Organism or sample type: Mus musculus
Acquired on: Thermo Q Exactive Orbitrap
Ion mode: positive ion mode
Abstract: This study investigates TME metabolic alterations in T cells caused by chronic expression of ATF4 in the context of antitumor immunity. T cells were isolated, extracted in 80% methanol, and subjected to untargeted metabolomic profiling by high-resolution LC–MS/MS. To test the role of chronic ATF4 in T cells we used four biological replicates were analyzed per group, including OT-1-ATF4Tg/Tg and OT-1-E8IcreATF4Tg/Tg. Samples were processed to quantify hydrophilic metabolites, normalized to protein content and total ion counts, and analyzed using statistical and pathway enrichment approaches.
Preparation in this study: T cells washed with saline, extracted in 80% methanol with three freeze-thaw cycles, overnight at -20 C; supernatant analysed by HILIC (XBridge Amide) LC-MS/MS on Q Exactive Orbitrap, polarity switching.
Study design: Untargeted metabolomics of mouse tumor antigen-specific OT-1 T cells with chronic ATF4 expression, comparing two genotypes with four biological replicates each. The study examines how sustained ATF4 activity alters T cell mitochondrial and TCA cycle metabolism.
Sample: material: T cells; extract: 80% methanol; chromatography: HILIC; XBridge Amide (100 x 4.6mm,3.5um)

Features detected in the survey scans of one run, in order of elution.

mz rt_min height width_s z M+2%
219.1335 9.83 2.4e4 19 - -
256.2740 9.83 2.3e4 15 - -
157.0604 9.83 2.0e4 25 - -
132.0715 9.85 1.6e5 19 - -
350.9692 9.85 1.5e5 13 - -
366.9429 9.85 1.3e5 12 - -
388.9251 9.85 1.1e5 13 - -
255.0642 9.85 7.6e4 8 - -
215.1176 9.85 6.9e4 273 - -
334.9954 9.85 6.6e4 10 - -
149.0706 9.85 4.0e4 69 - -
212.9384 9.85 3.8e4 12 - -
168.0765 9.85 2.3e4 64 - -
180.1128 9.85 2.0e4 28 - -
131.1292 9.85 1.9e4 42 - -
132.1058 9.88 3.6e5 102 - -
60.0558 9.88 2.6e5 22 - -
251.0692 9.88 1.4e5 10 - -
132.0810 9.88 1.3e5 13 - -
382.9168 9.88 4.1e4 12 - -
356.9770 9.88 4.0e4 10 - -
152.1180 9.88 3.5e4 76 - -
544.9280 9.88 3.3e4 10 - -
249.1553 9.88 2.4e4 8 - -
82.0417 9.88 1.9e4 34 - -
191.1023 9.88 1.8e4 10 - -
254.1606 9.91 5.1e4 28 - -
560.9010 9.91 2.2e4 8 - -
134.1173 9.94 1.6e5 22 - -
162.1192 9.94 6.9e4 18 - -
162.1183 9.94 6.1e4 10 - -
116.1069 9.94 3.7e4 82 - -
152.0815 9.94 2.4e4 10 - -
136.0866 9.94 2.3e4 13 - -
176.1391 9.97 7.5e4 35 - -
216.9481 9.97 4.8e4 15 - -
232.9220 9.97 4.2e4 15 - -
384.1137 9.97 4.0e4 7 - -
163.1095 9.97 3.6e4 13 - -
146.1707 9.97 3.3e4 7 - -
259.2013 9.97 3.1e4 18 - -
268.8988 9.97 2.3e4 8 - -
142.1224 9.97 2.0e4 17 - -
132.1181 9.99 8.3e4 18 - -
132.1120 9.99 7.0e4 19 - -
162.1066 9.99 5.1e4 12 - -
144.9271 9.99 4.3e4 7 - -
160.9013 9.99 3.4e4 8 - -
162.1214 9.99 3.0e4 8 - -
193.1544 10.02 8.9e4 15 - -
114.0315 10.02 5.3e4 10 - -
180.0030 10.02 4.5e4 8 - -
98.0578 10.02 3.5e4 12 - -
431.3864 10.02 3.1e4 7 - -
200.1391 10.02 2.9e4 35 - -
134.1284 10.02 2.7e4 7 - -
122.9642 10.02 2.1e4 10 - -
163.0864 10.02 2.0e4 25 - -
215.2227 10.02 1.9e4 10 - -
132.0969 10.05 3.4e5 51 - -
176.0916 10.05 7.7e4 173 - -
384.0018 10.05 6.0e4 30 - -
390.0098 10.05 6.0e4 8 - -
178.0859 10.05 2.3e4 13 - -
368.0280 10.08 1.6e5 30 - -
451.3271 10.08 7.5e4 12 - -
157.1698 10.08 3.9e4 113 - -
256.1750 10.08 3.3e4 111 - -
116.0818 10.08 2.9e4 15 - -
180.0764 10.08 2.5e4 88 - -
170.0923 10.08 2.5e4 15 - -
195.1490 10.08 2.5e4 25 - -
173.1283 10.11 4.1e5 42 1 -
118.0611 10.11 1.9e5 12 - -
84.0442 10.11 1.9e5 5 - -
252.1437 10.11 8.1e4 17 - -
183.1125 10.11 6.9e4 216 - -
75.0553 10.11 6.5e4 298 - -
198.0871 10.11 6.2e4 35 - -
97.0760 10.11 5.6e4 280 - -
233.0588 10.11 5.0e4 13 - -
148.0479 10.11 4.9e4 8 - -
231.1237 10.11 4.8e4 94 - -
125.1073 10.11 4.8e4 273 - -
174.0872 10.11 4.0e4 22 - -
146.0986 10.11 3.9e4 12 - -
126.0912 10.11 3.5e4 67 - -
166.0930 10.11 3.5e4 47 - -
187.1439 10.11 3.3e4 76 - -
308.1194 10.11 3.2e4 8 - -
153.1384 10.11 3.1e4 32 - -
198.1235 10.11 3.0e4 23 - -
196.1329 10.11 2.9e4 152 - -
278.1229 10.11 2.8e4 17 - -
251.1498 10.11 2.5e4 88 - -
161.1105 10.11 2.5e4 32 - -
160.1160 10.11 2.1e4 13 - -
125.0425 10.11 1.9e4 17 - -
102.0549 10.13 4.4e5 12 - -
171.0762 10.13 4.2e5 12 - -
148.0555 10.13 3.8e5 7 - -
637.1555 10.13 2.8e5 12 1 -
653.1290 10.13 1.7e5 12 1 -
62.0602 10.13 6.5e4 280 - -
90.0575 10.13 5.4e4 15 - -
147.0893 10.13 5.4e4 13 - -
77.0214 10.13 5.2e4 8 - -
298.0964 10.13 4.9e4 15 - -
131.0339 10.13 4.7e4 10 - -
96.0555 10.13 4.3e4 275 - -
103.0865 10.13 4.2e4 57 - -
245.1280 10.13 3.5e4 132 - -
99.0916 10.13 2.4e4 78 - -
201.1676 10.13 2.1e4 13 - -
135.0802 10.13 2.1e4 59 - -
84.0444 10.16 2.9e5 7 - -
173.0919 10.16 2.2e5 12 - -
149.0574 10.16 2.1e5 10 - -
163.1326 10.16 1.1e5 416 - -
179.0483 10.16 8.8e4 12 - -
161.1282 10.16 7.7e4 22 - -
675.1101 10.16 7.4e4 25 1 -
186.0160 10.16 6.4e4 8 - -
207.1125 10.16 6.3e4 45 - -
195.1127 10.16 5.8e4 123 - -
111.0552 10.16 5.8e4 232 - -
227.1022 10.16 4.8e4 33 - -
195.1602 10.16 4.5e4 86 - -
189.0868 10.16 4.2e4 13 - -
245.1856 10.16 3.2e4 37 - -
197.0919 10.16 3.0e4 22 - -
188.0916 10.16 2.8e4 52 - -
345.1871 10.16 2.6e4 10 - -
105.0697 10.16 2.5e4 90 - -
190.1265 10.16 2.3e4 13 - -
236.1390 10.16 2.2e4 78 - -
231.1334 10.16 2.0e4 12 - -
271.2012 10.19 1.5e5 18 1 -
148.0391 10.19 8.7e4 10 - -
422.1050 10.19 7.2e4 15 - -
515.0817 10.19 5.9e4 22 - -
659.1369 10.19 5.5e4 22 - -
180.1591 10.19 5.0e4 329 - -
393.1723 10.19 4.6e4 42 - -
499.1073 10.19 4.2e4 25 - -
216.0975 10.19 3.3e4 64 - -
224.1389 10.19 3.1e4 183 - -
272.1500 10.19 3.1e4 108 - -
261.1231 10.19 2.8e4 35 - -
220.1328 10.19 2.8e4 27 - -
191.1023 10.19 2.5e4 13 - -
156.0766 10.22 4.4e5 17 - -
128.0706 10.22 3.5e5 177 - -
352.0542 10.22 1.3e5 28 - -
225.2070 10.22 1.2e5 88 - -
198.7106 10.22 1.1e5 20 - -
132.1190 10.22 1.1e5 47 - -
112.0868 10.22 9.9e4 314 - -
138.0912 10.22 9.7e4 188 - -
209.0918 10.22 7.1e4 331 - -
175.1188 10.22 5.0e4 28 - -
231.0972 10.22 4.8e4 32 - -
104.0817 10.22 4.7e4 12 - -
157.1333 10.22 4.1e4 71 - -
126.0660 10.22 3.5e4 116 - -
170.1286 10.22 3.4e4 111 - -
247.1661 10.22 3.4e4 71 - -
122.0634 10.22 3.2e4 89 - -
210.1234 10.22 2.8e4 33 - -
118.1007 10.22 2.8e4 25 - -
681.1174 10.22 2.8e4 22 - -
106.0685 10.22 2.5e4 101 - -
181.1080 10.22 2.1e4 22 - -
212.1488 10.24 4.6e4 125 - -
377.0321 10.24 3.8e4 17 - -
110.0600 10.24 3.5e4 169 - -
204.0088 10.24 2.9e4 17 - -
697.0910 10.24 2.7e4 8 - -
175.1310 10.24 2.7e4 27 - -
256.2743 10.24 2.5e4 15 - -
126.0218 10.27 3.0e5 13 - -
89.1072 10.27 2.3e5 116 - -
192.0240 10.27 1.1e5 23 - -
228.1339 10.27 4.1e4 152 - -
167.0481 10.27 3.0e4 15 - -
405.9837 10.27 3.0e4 22 - -
186.1122 10.27 2.4e4 79 - -
177.1020 10.27 2.2e4 23 - -
132.0966 10.30 3.9e5 33 - -
132.1097 10.30 1.3e5 22 - -
118.0818 10.30 1.0e5 57 - -
90.0520 10.30 7.0e4 12 - -
152.1432 10.30 2.6e4 12 - -
244.1188 10.30 1.9e4 18 - -
117.0658 10.33 1.6e5 23 - -
179.1176 10.33 4.5e4 300 - -
202.1071 10.33 3.7e4 314 - -
165.1133 10.33 2.5e4 106 - -
104.0528 10.33 2.2e4 13 - -
222.1233 10.33 1.7e4 15 - -
